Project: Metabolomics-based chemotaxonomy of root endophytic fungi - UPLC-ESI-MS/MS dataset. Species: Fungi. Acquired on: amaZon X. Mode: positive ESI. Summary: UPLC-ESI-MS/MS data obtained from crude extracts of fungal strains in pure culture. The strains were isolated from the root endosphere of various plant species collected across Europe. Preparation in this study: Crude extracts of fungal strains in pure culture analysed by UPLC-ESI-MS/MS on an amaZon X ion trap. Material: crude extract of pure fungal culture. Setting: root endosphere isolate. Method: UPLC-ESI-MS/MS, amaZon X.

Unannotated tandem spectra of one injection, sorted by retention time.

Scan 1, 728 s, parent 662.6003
• 218.086, 130
• 219.052, 35
• 236.130, 38
• 336.168, 917
• 337.168, 205
• 338.189, 32
• 354.154, 89
• 449.234, 316
• 450.219, 88
• 549.253, 999
• 550.192, 214
• 551.266, 42
• 654.339, 57

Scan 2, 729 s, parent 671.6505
• 196.096, 54
• 210.156, 117
• 211.135, 66
• 228.161, 59
• 441.253, 25
• 442.282, 23
• 459.279, 28
• 641.476, 21
• 653.746, 24
• 654.350, 999
• 655.281, 274
• 668.392, 53
• 669.420, 39

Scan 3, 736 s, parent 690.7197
• 218.095, 67
• 232.092, 136
• 233.151, 25
• 336.156, 424
• 337.191, 104
• 350.172, 999
• 351.180, 195
• 352.176, 44
• 354.062, 45
• 354.209, 25
• 368.156, 78
• 369.208, 35
• 463.254, 313
• 464.302, 66
• 477.240, 167
• 478.301, 49
• 563.298, 924
• 564.226, 303
• 565.215, 51
• 577.268, 588
• 578.249, 184
• 579.314, 56

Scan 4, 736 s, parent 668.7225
• 196.145, 226
• 197.112, 50
• 200.122, 43
• 210.139, 999
• 211.143, 116
• 214.084, 205
• 228.120, 397
• 229.106, 50
• 314.039, 25
• 328.187, 93
• 441.240, 164
• 442.257, 34
• 455.300, 162
• 456.326, 40
• 459.208, 39
• 541.238, 204
• 542.317, 90
• 555.237, 135
• 556.308, 77
• 639.945, 36
• 640.406, 101
• 641.263, 24

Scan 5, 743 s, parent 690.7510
• 210.163, 34
• 218.069, 54
• 232.117, 216
• 250.111, 47
• 336.147, 477
• 337.154, 76
• 350.165, 999
• 351.143, 211
• 352.225, 47
• 354.117, 67
• 364.134, 21
• 368.163, 138
• 369.164, 30
• 463.262, 399
• 464.227, 84
• 477.217, 114
• 563.252, 988
• 564.271, 184
• 565.271, 57
• 576.390, 21
• 577.296, 606
• 578.321, 157

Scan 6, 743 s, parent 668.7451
• 186.072, 45
• 196.082, 218
• 197.103, 22
• 200.106, 38
• 210.102, 999
• 211.100, 115
• 214.113, 88
• 224.237, 30
• 228.121, 355
• 229.059, 43
• 414.140, 32
• 441.252, 209
• 442.144, 34
• 442.994, 21
• 455.218, 83
• 541.269, 298
• 542.257, 106
• 555.330, 107
• 556.265, 32
• 640.229, 86
• 642.428, 22
• 650.331, 32

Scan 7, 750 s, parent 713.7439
• 196.114, 20
• 210.127, 195
• 211.112, 30
• 214.105, 23
• 228.142, 51
• 441.241, 26
• 473.244, 21
• 541.263, 34
• 640.420, 55
• 668.359, 999
• 669.310, 289
• 670.325, 47
• 696.103, 20
• 696.414, 30

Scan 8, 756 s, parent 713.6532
• 210.129, 202
• 211.096, 25
• 228.119, 32
• 334.091, 21
• 441.301, 34
• 541.245, 55
• 542.342, 24
• 668.333, 999
• 669.341, 258
• 695.256, 29
• 696.206, 25

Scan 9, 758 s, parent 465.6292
• 157.084, 105
• 168.007, 125
• 254.116, 84
• 279.085, 81
• 311.109, 140
• 355.118, 220
• 380.208, 97
• 403.142, 90
• 403.773, 119
• 405.195, 88
• 407.265, 128
• 419.318, 302
• 420.334, 113
• 420.870, 93
• 421.237, 536
• 422.359, 139
• 446.395, 359
• 447.245, 999
• 448.134, 238
• 448.352, 277
• 449.263, 384
• 450.300, 121

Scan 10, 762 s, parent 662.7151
• 335.230, 105
• 336.194, 128
• 348.165, 426
• 349.209, 96
• 416.296, 48
• 434.272, 599
• 435.297, 118
• 449.270, 180
• 462.249, 999
• 463.238, 268
• 464.281, 145
• 477.260, 65
• 530.275, 252
• 531.249, 75
• 548.320, 957
• 549.276, 440
• 550.268, 73
• 563.242, 199
• 576.237, 925
• 577.238, 270
• 578.244, 63
• 634.307, 152

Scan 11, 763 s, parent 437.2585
• 183.161, 344
• 185.153, 251
• 259.163, 270
• 268.167, 276
• 275.169, 355
• 277.212, 252
• 293.124, 240
• 299.184, 519
• 309.235, 267
• 313.120, 280
• 321.236, 344
• 327.109, 234
• 331.257, 240
• 335.209, 280
• 337.247, 246
• 339.225, 316
• 367.212, 307
• 381.246, 734
• 401.274, 432
• 417.379, 308
• 419.310, 999
• 420.377, 308

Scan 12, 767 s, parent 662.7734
• 218.043, 113
• 335.220, 89
• 336.154, 646
• 337.181, 110
• 348.168, 326
• 434.260, 547
• 435.227, 142
• 449.265, 334
• 462.237, 955
• 463.230, 206
• 464.299, 96
• 477.250, 69
• 478.168, 93
• 530.300, 271
• 531.316, 73
• 548.318, 984
• 549.285, 999
• 550.270, 214
• 563.228, 119
• 576.254, 841
• 577.258, 314
• 634.352, 146

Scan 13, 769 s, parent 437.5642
• 158.185, 326
• 195.044, 257
• 239.072, 275
• 263.091, 251
• 267.177, 460
• 275.161, 232
• 277.180, 260
• 296.351, 736
• 299.359, 999
• 313.177, 275
• 339.163, 244
• 367.294, 232
• 368.263, 210
• 377.181, 254
• 381.223, 320
• 382.225, 257
• 401.324, 528
• 417.303, 311
• 418.299, 292
• 419.266, 890
• 420.315, 991
• 421.258, 481

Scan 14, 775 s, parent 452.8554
• 172.168, 32
• 184.182, 31
• 310.309, 117
• 311.331, 42
• 312.366, 999
• 313.352, 194

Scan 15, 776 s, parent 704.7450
• 210.090, 23
• 232.084, 142
• 233.084, 21
• 250.096, 40
• 350.191, 838
• 351.196, 171
• 364.187, 135
• 368.180, 99
• 463.232, 31
• 477.264, 232
• 478.262, 45
• 495.148, 22
• 577.265, 999
• 578.247, 257
• 590.287, 28
• 591.256, 153
• 592.275, 28

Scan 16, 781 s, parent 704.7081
• 232.115, 154
• 233.109, 32
• 250.112, 41
• 350.172, 999
• 351.152, 238
• 352.222, 29
• 364.201, 45
• 368.208, 104
• 369.212, 41
• 477.279, 337
• 478.296, 48
• 495.323, 26
• 577.276, 857
• 578.261, 272
• 579.289, 45
• 591.291, 33
• 660.504, 21

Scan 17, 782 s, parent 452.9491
• 184.229, 70
• 244.229, 27
• 295.109, 131
• 309.165, 240
• 310.355, 85
• 311.162, 40
• 325.128, 180
• 368.388, 60
• 381.220, 36
• 391.232, 91
• 408.365, 36
• 409.253, 999
• 410.233, 261
• 411.186, 268
• 413.218, 159
• 431.512, 72
• 433.234, 79
• 433.957, 36
• 434.766, 38
• 435.314, 75
• 436.246, 33
• 436.854, 30

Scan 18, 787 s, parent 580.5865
• 186.055, 160
• 212.018, 92
• 213.030, 165
• 214.064, 113
• 217.058, 87
• 229.081, 849
• 230.089, 120
• 241.053, 144
• 242.035, 138
• 247.082, 86
• 256.051, 668
• 257.032, 999
• 258.064, 232
• 286.048, 94
• 518.257, 174
• 519.233, 94
• 522.320, 118
• 548.016, 282
• 548.987, 116
• 562.436, 117
• 563.365, 129
• 564.361, 91

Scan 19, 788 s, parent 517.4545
• 309.240, 169
• 319.111, 91
• 331.213, 102
• 375.248, 100
• 379.109, 273
• 391.203, 166
• 393.177, 125
• 395.298, 404
• 396.330, 98
• 401.283, 318
• 402.283, 126
• 419.277, 461
• 433.171, 118
• 435.309, 212
• 437.321, 999
• 438.324, 242
• 447.154, 103
• 461.183, 148
• 497.392, 109
• 498.377, 98
• 500.276, 123
• 515.374, 868

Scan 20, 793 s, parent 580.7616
• 186.068, 244
• 187.102, 84
• 212.059, 108
• 213.077, 153
• 214.080, 89
• 215.030, 86
• 217.071, 106
• 229.041, 857
• 230.051, 95
• 241.023, 212
• 242.102, 84
• 243.138, 79
• 255.076, 103
• 256.050, 892
• 257.054, 999
• 258.058, 227
• 286.016, 94
• 508.331, 98
• 519.273, 83
• 522.426, 87
• 550.465, 103
• 564.442, 168

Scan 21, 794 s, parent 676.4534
• 218.080, 55
• 232.134, 102
• 336.151, 999
• 337.094, 104
• 350.200, 388
• 351.183, 102
• 354.164, 81
• 368.182, 66
• 403.357, 101
• 448.310, 74
• 449.298, 179
• 463.273, 259
• 467.325, 59
• 476.233, 71
• 549.292, 391
• 550.260, 85
• 562.314, 81
• 563.260, 938
• 564.214, 95
• 590.255, 98
• 591.318, 78
• 657.347, 98

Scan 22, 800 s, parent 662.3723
• 218.123, 113
• 219.063, 38
• 236.003, 59
• 322.150, 23
• 336.172, 999
• 337.155, 150
• 354.108, 90
• 380.300, 159
• 381.283, 54
• 449.255, 220
• 450.283, 73
• 462.294, 34
• 467.216, 31
• 495.224, 123
• 549.230, 772
• 550.232, 227
• 551.269, 95
• 581.199, 36
• 607.262, 90
• 625.377, 30
• 642.505, 29
• 644.273, 25

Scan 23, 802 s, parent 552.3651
• 186.052, 220
• 213.067, 223
• 214.089, 103
• 217.038, 103
• 229.049, 999
• 230.037, 230
• 241.071, 163
• 242.032, 190
• 247.098, 120
• 255.094, 95
• 256.049, 743
• 257.050, 926
• 258.111, 283
• 259.047, 122
• 354.372, 100
• 480.297, 106
• 532.580, 465
• 533.299, 479
• 534.340, 307
• 535.374, 119
• 536.207, 97
• 536.426, 92

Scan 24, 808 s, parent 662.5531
• 218.088, 105
• 219.073, 27
• 236.108, 36
• 336.159, 999
• 337.150, 190
• 354.120, 124
• 355.165, 30
• 382.308, 21
• 449.223, 342
• 450.243, 53
• 495.279, 62
• 543.387, 48
• 549.270, 979
• 550.213, 168
• 551.224, 144
• 562.310, 22
• 607.387, 58
• 619.205, 24
• 619.899, 26
• 643.409, 32
• 644.443, 32
• 646.300, 24

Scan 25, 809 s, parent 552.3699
• 186.012, 226
• 212.051, 131
• 213.061, 140
• 214.021, 138
• 215.051, 116
• 217.052, 124
• 229.046, 999
• 230.058, 216
• 240.994, 117
• 242.042, 153
• 256.062, 915
• 257.071, 820
• 258.035, 327
• 296.223, 292
• 298.293, 129
• 452.424, 236
• 466.357, 132
• 522.313, 102
• 532.426, 261
• 533.265, 130
• 534.402, 150
• 535.373, 358

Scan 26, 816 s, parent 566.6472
• 242.974, 20
• 270.026, 47
• 341.325, 852
• 342.288, 161
• 343.319, 33
• 359.191, 64
• 360.319, 32
• 385.745, 69
• 386.283, 70
• 386.921, 23
• 387.245, 999
• 387.747, 402
• 388.226, 532
• 388.731, 137
• 389.197, 24
• 415.185, 57
• 417.147, 51
• 433.237, 23
• 435.190, 40
• 489.253, 33
• 507.267, 73
• 509.117, 29

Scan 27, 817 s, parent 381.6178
• 111.147, 158
• 139.053, 589
• 186.240, 185
• 224.025, 225
• 237.022, 230
• 243.022, 337
• 257.241, 184
• 270.272, 246
• 286.990, 183
• 295.209, 220
• 297.054, 218
• 298.928, 257
• 301.086, 311
• 325.115, 175
• 336.180, 346
• 337.991, 202
• 339.156, 269
• 351.337, 194
• 358.272, 212
• 362.172, 999
• 362.990, 419
• 364.335, 332

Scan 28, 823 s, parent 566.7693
• 254.022, 44
• 270.063, 404
• 271.041, 35
• 272.053, 34
• 313.088, 77
• 326.214, 23
• 327.153, 139
• 357.216, 65
• 387.229, 64
• 387.697, 25
• 463.412, 45
• 507.382, 59
• 511.312, 21
• 547.402, 25
• 548.362, 34
• 550.371, 27
• 551.333, 999

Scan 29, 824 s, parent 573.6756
• 196.116, 415
• 296.340, 629
• 305.209, 346
• 338.303, 307
• 347.084, 290
• 372.241, 362
• 429.414, 361
• 468.172, 497
• 473.211, 284
• 505.508, 299
• 529.375, 467
• 536.425, 280
• 537.304, 531
• 538.448, 453
• 539.320, 322
• 548.303, 473
• 554.294, 872
• 555.281, 414
• 555.572, 999
• 556.511, 753
• 557.240, 445
• 558.584, 650

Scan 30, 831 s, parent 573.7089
• 259.176, 237
• 276.022, 172
• 393.176, 189
• 417.306, 184
• 433.280, 159
• 436.214, 154
• 511.255, 204
• 513.390, 217
• 528.398, 374
• 529.096, 194
• 531.117, 213
• 535.380, 422
• 536.323, 220
• 538.444, 408
• 539.346, 206
• 553.837, 188
• 554.344, 612
• 555.359, 999
• 556.402, 654
• 557.225, 207
• 564.267, 148
• 564.725, 218

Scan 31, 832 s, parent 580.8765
• 186.041, 187
• 213.012, 104
• 217.080, 117
• 229.067, 782
• 230.009, 123
• 241.032, 107
• 242.045, 146
• 247.098, 93
• 256.074, 851
• 257.079, 999
• 258.058, 234
• 286.003, 220
• 296.350, 243
• 522.329, 119
• 533.352, 88
• 534.270, 95
• 547.941, 188
• 548.975, 130
• 561.441, 99
• 562.434, 128
• 563.344, 130
• 564.391, 176

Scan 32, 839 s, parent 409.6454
• 133.115, 58
• 189.073, 131
• 203.099, 56
• 215.071, 56
• 217.121, 55
• 229.077, 85
• 243.114, 45
• 257.143, 58
• 267.112, 46
• 269.165, 81
• 283.085, 228
• 284.167, 66
• 285.139, 999
• 286.200, 157
• 297.169, 45
• 311.139, 71
• 321.259, 37
• 325.227, 63
• 339.196, 329
• 340.155, 59
• 391.278, 100
• 392.335, 44

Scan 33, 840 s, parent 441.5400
• 175.128, 62
• 189.118, 92
• 211.126, 75
• 218.067, 57
• 233.062, 66
• 283.083, 88
• 301.162, 57
• 314.219, 59
• 323.200, 105
• 329.083, 55
• 337.132, 141
• 338.222, 66
• 345.327, 152
• 353.193, 115
• 395.197, 86
• 404.336, 67
• 405.237, 55
• 409.154, 73
• 421.824, 57
• 422.373, 999
• 423.302, 401
• 424.280, 198

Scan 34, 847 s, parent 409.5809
• 137.105, 78
• 189.066, 135
• 190.047, 92
• 249.127, 76
• 257.154, 80
• 267.117, 151
• 269.095, 150
• 283.078, 240
• 284.168, 191
• 285.137, 999
• 286.227, 168
• 296.229, 129
• 311.187, 99
• 321.134, 102
• 323.231, 123
• 325.222, 90
• 335.237, 75
• 339.189, 263
• 363.203, 143
• 364.266, 97
• 391.270, 370
• 392.325, 366

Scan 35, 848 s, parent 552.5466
• 186.016, 206
• 204.999, 114
• 214.013, 102
• 215.012, 101
• 217.049, 99
• 229.054, 999
• 230.009, 126
• 240.005, 88
• 241.039, 146
• 255.054, 87
• 256.040, 681
• 257.042, 921
• 258.032, 147
• 296.215, 84
• 298.145, 81
• 477.361, 462
• 478.350, 283
• 480.262, 122
• 533.307, 88
• 534.371, 159
• 535.180, 122
• 535.431, 192

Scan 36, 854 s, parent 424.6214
• 128.039, 21
• 154.082, 20
• 296.339, 89
• 338.379, 27
• 350.372, 178
• 351.337, 26
• 352.325, 22
• 360.371, 64
• 378.383, 33
• 388.331, 34
• 396.410, 65
• 397.434, 24
• 406.355, 999
• 407.333, 303
• 408.295, 25

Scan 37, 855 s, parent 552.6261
• 186.115, 107
• 213.070, 197
• 217.034, 121
• 225.064, 65
• 229.047, 958
• 230.016, 119
• 241.010, 147
• 254.996, 86
• 256.016, 715
• 257.046, 999
• 258.042, 116
• 259.082, 64
• 272.151, 68
• 396.248, 63
• 477.349, 107
• 478.433, 63
• 481.282, 87
• 494.334, 161
• 495.386, 86
• 534.411, 184
• 535.290, 268
• 536.324, 107

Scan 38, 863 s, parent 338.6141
• 107.044, 54
• 109.144, 73
• 111.091, 55
• 121.117, 76
• 123.125, 54
• 125.140, 66
• 135.156, 87
• 137.095, 69
• 149.146, 88
• 163.161, 85
• 177.154, 89
• 184.178, 77
• 191.057, 54
• 198.145, 75
• 226.226, 64
• 233.208, 80
• 247.139, 71
• 254.223, 96
• 303.299, 999
• 304.280, 222
• 321.288, 946
• 322.306, 343

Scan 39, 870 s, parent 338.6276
• 114.110, 58
• 121.044, 100
• 125.104, 46
• 135.074, 79
• 137.082, 55
• 142.043, 40
• 149.084, 105
• 163.117, 151
• 177.113, 44
• 191.222, 99
• 205.160, 68
• 219.182, 43
• 233.196, 61
• 240.185, 67
• 251.060, 39
• 282.213, 53
• 296.292, 90
• 303.263, 882
• 304.255, 216
• 320.278, 48
• 321.300, 999
• 322.352, 114

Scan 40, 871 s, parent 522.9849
• 253.176, 114
• 255.137, 71
• 270.322, 722
• 271.277, 170
• 296.298, 770
• 297.224, 175
• 298.363, 999
• 299.222, 87
• 395.238, 88
• 405.220, 119
• 422.415, 57
• 423.275, 73
• 463.219, 77
• 465.261, 241
• 465.457, 85
• 476.303, 68
• 479.385, 130
• 503.466, 91
• 504.371, 60
• 505.420, 96
• 506.291, 131
• 512.428, 60

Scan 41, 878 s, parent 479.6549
• 195.087, 79
• 197.108, 999
• 198.113, 50
• 237.106, 66
• 301.241, 45
• 322.090, 45
• 337.052, 54
• 349.194, 62
• 350.152, 53
• 353.208, 200
• 396.189, 44
• 408.361, 49
• 419.342, 94
• 435.224, 113
• 443.241, 50
• 451.176, 67
• 460.371, 55
• 461.148, 64
• 461.424, 59
• 462.406, 57
• 463.319, 50
• 475.303, 58

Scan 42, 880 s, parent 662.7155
• 218.095, 133
• 236.103, 33
• 336.158, 950
• 337.124, 162
• 338.142, 25
• 354.200, 112
• 449.222, 366
• 450.239, 70
• 489.326, 28
• 495.252, 39
• 549.273, 999
• 550.244, 302
• 551.266, 69
• 562.293, 22
• 607.288, 22

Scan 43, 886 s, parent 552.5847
• 186.042, 114
• 204.967, 58
• 212.081, 126
• 213.000, 101
• 213.962, 57
• 217.073, 60
• 229.034, 715
• 230.020, 172
• 240.986, 134
• 242.048, 99
• 247.057, 86
• 256.055, 600
• 257.044, 724
• 258.059, 197
• 294.279, 66
• 296.093, 66
• 296.974, 65
• 298.347, 440
• 299.307, 126
• 535.362, 999
• 536.392, 395
• 550.638, 168

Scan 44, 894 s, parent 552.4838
• 186.041, 129
• 213.066, 92
• 214.003, 109
• 217.051, 110
• 229.051, 873
• 230.023, 139
• 241.067, 173
• 242.007, 122
• 247.051, 104
• 256.041, 566
• 257.030, 999
• 258.035, 154
• 294.347, 65
• 296.327, 165
• 298.286, 160
• 494.362, 84
• 505.262, 62
• 533.232, 89
• 534.411, 66
• 535.332, 172
• 536.294, 63
• 550.412, 77

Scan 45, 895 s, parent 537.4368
• 197.090, 143
• 199.112, 25
• 213.021, 81
• 242.071, 44
• 253.141, 30
• 255.109, 999
• 256.162, 76
• 259.084, 25
• 261.038, 32
• 296.251, 35
• 349.084, 21
• 407.209, 21
• 467.372, 306
• 468.324, 55
• 477.114, 31
• 491.210, 28
• 491.467, 30
• 492.423, 31
• 493.388, 26
• 497.249, 38
• 502.455, 23

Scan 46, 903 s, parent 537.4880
• 195.092, 67
• 197.127, 107
• 213.006, 80
• 215.004, 193
• 242.010, 203
• 243.098, 139
• 255.114, 999
• 256.167, 79
• 261.174, 64
• 296.350, 97
• 298.185, 52
• 331.169, 42
• 364.100, 52
• 401.291, 87
• 467.294, 76
• 468.321, 65
• 491.256, 42
• 492.270, 96
• 497.196, 116
• 518.491, 72
• 519.448, 65
• 520.326, 112

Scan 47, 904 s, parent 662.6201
• 218.082, 131
• 219.081, 29
• 236.055, 25
• 336.126, 907
• 337.146, 168
• 338.151, 23
• 354.161, 95
• 449.241, 288
• 450.243, 70
• 489.374, 45
• 495.143, 30
• 549.273, 999
• 550.211, 188
• 551.296, 131
• 607.311, 43

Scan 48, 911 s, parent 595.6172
• 213.075, 30
• 255.134, 276
• 256.144, 39
• 271.126, 159
• 312.149, 29
• 313.152, 999
• 314.167, 91

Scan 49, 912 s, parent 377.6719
• 110.065, 115
• 157.090, 178
• 171.082, 179
• 183.084, 148
• 185.094, 133
• 197.045, 197
• 211.108, 129
• 223.098, 111
• 227.135, 111
• 250.113, 121
• 251.150, 643
• 252.141, 228
• 253.142, 344
• 267.162, 110
• 269.215, 142
• 283.248, 152
• 293.175, 999
• 294.124, 160
• 297.243, 144
• 307.196, 218
• 335.270, 121
• 358.318, 134

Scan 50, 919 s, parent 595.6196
• 213.063, 28
• 255.079, 311
• 256.087, 39
• 257.106, 31
• 270.004, 48
• 271.111, 176
• 313.164, 999
• 314.134, 178
• 315.140, 28
• 577.255, 43
• 585.805, 21

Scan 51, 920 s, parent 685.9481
• 196.072, 81
• 214.096, 62
• 405.277, 52
• 409.178, 41
• 428.117, 40
• 429.993, 45
• 515.341, 156
• 527.251, 62
• 532.178, 39
• 544.806, 52
• 599.249, 76
• 612.293, 54
• 640.319, 999
• 641.325, 263
• 642.249, 64
• 643.192, 52
• 657.713, 55
• 665.351, 40
• 668.292, 107
• 669.250, 48
• 680.609, 64
• 684.317, 35

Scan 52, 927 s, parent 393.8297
• 134.126, 81
• 171.103, 45
• 199.059, 81
• 211.141, 83
• 223.096, 30
• 225.120, 50
• 249.137, 45
• 251.110, 34
• 253.116, 27
• 265.240, 33
• 267.135, 245
• 268.142, 999
• 269.197, 367
• 270.198, 75
• 283.200, 41
• 291.087, 30
• 309.134, 62
• 322.159, 33
• 323.201, 97
• 335.223, 159
• 336.251, 28
• 375.189, 40

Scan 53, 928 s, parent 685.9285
• 196.046, 49
• 214.953, 59
• 266.055, 76
• 371.098, 61
• 411.272, 42
• 505.287, 42
• 515.269, 175
• 527.280, 59
• 555.171, 74
• 600.302, 51
• 612.191, 132
• 616.680, 34
• 622.317, 39
• 640.318, 999
• 641.320, 442
• 642.327, 64
• 643.391, 50
• 647.465, 38
• 663.304, 60
• 668.428, 55
• 669.216, 38
• 669.385, 49

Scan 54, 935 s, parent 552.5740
• 186.014, 175
• 212.010, 101
• 213.067, 201
• 213.990, 117
• 215.035, 78
• 217.028, 113
• 229.049, 999
• 230.045, 148
• 231.023, 75
• 240.104, 75
• 241.037, 194
• 242.112, 85
• 247.073, 100
• 255.049, 104
• 256.089, 704
• 257.047, 952
• 258.033, 289
• 259.033, 105
• 312.150, 74
• 480.268, 91
• 534.400, 76
• 535.401, 98

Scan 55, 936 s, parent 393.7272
• 125.102, 60
• 134.100, 380
• 135.071, 75
• 199.016, 53
• 225.103, 46
• 237.121, 60
• 242.960, 55
• 249.129, 63
• 267.184, 249
• 268.141, 999
• 269.140, 579
• 270.095, 86
• 274.116, 85
• 322.224, 98
• 323.267, 133
• 331.147, 49
• 335.202, 139
• 336.277, 128
• 337.339, 88
• 349.263, 88
• 375.226, 72
• 377.209, 131

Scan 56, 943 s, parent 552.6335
• 186.021, 225
• 198.067, 64
• 212.072, 71
• 213.074, 91
• 214.069, 118
• 217.012, 117
• 229.056, 999
• 230.089, 155
• 231.060, 73
• 241.037, 180
• 242.011, 112
• 247.094, 95
• 256.082, 697
• 257.064, 970
• 258.058, 246
• 259.052, 82
• 480.221, 92
• 494.375, 103
• 532.458, 118
• 533.605, 61
• 535.308, 92
• 536.327, 81

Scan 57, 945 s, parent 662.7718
• 218.065, 131
• 236.093, 31
• 336.128, 989
• 337.151, 135
• 338.178, 45
• 354.168, 96
• 355.152, 39
• 405.215, 28
• 449.222, 313
• 450.229, 53
• 467.208, 24
• 495.285, 86
• 496.215, 31
• 503.459, 23
• 549.269, 999
• 550.264, 231
• 551.283, 185
• 552.295, 61
• 607.366, 86

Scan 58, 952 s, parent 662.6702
• 218.087, 144
• 236.097, 49
• 254.085, 23
• 336.128, 918
• 337.172, 167
• 338.151, 25
• 354.053, 75
• 449.200, 344
• 450.284, 63
• 467.168, 27
• 495.262, 66
• 496.269, 21
• 544.397, 21
• 549.268, 999
• 550.261, 152
• 551.282, 140
• 552.239, 29
• 607.303, 45

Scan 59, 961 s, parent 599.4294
• 175.072, 466
• 214.991, 352
• 284.983, 812
• 313.138, 500
• 332.269, 349
• 366.307, 972
• 367.346, 364
• 371.166, 765
• 537.173, 423
• 538.255, 418
• 555.241, 999
• 563.426, 464
• 566.085, 332
• 567.188, 349
• 570.506, 686
• 580.240, 489
• 580.509, 693
• 581.264, 665
• 581.427, 388
• 582.463, 590
• 583.453, 428
• 597.366, 545

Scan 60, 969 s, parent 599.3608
• 175.085, 146
• 255.095, 188
• 256.103, 156
• 285.023, 323
• 313.205, 999
• 347.053, 144
• 415.071, 144
• 432.741, 153
• 455.350, 265
• 467.219, 218
• 511.273, 143
• 537.128, 224
• 554.514, 234
• 555.183, 390
• 556.255, 175
• 567.214, 133
• 580.383, 252
• 581.469, 467
• 582.161, 165
• 583.349, 140
• 597.212, 178
• 597.416, 262

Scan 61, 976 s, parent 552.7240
• 186.050, 112
• 212.002, 76
• 213.022, 117
• 214.023, 79
• 217.048, 107
• 229.043, 999
• 230.041, 150
• 241.048, 176
• 242.051, 86
• 247.052, 119
• 255.038, 86
• 256.050, 637
• 257.038, 977
• 258.069, 237
• 259.086, 87
• 298.076, 62
• 438.225, 47
• 480.308, 113
• 494.369, 85
• 535.244, 58
• 535.410, 47
• 536.338, 60

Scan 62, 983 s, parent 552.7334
• 186.054, 152
• 189.034, 82
• 197.075, 109
• 213.044, 140
• 214.049, 119
• 215.929, 82
• 217.074, 142
• 229.022, 908
• 229.964, 121
• 230.156, 99
• 240.993, 186
• 242.002, 200
• 246.966, 82
• 255.099, 88
• 256.071, 889
• 257.046, 999
• 258.030, 258
• 410.059, 64
• 480.245, 85
• 493.320, 66
• 535.319, 123
• 536.407, 96

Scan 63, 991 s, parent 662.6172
• 218.090, 151
• 236.139, 33
• 336.118, 820
• 337.127, 167
• 338.137, 22
• 354.153, 126
• 355.116, 26
• 449.234, 297
• 450.246, 77
• 467.240, 29
• 549.255, 999
• 550.249, 222
• 551.242, 73
• 563.432, 20
• 607.311, 32
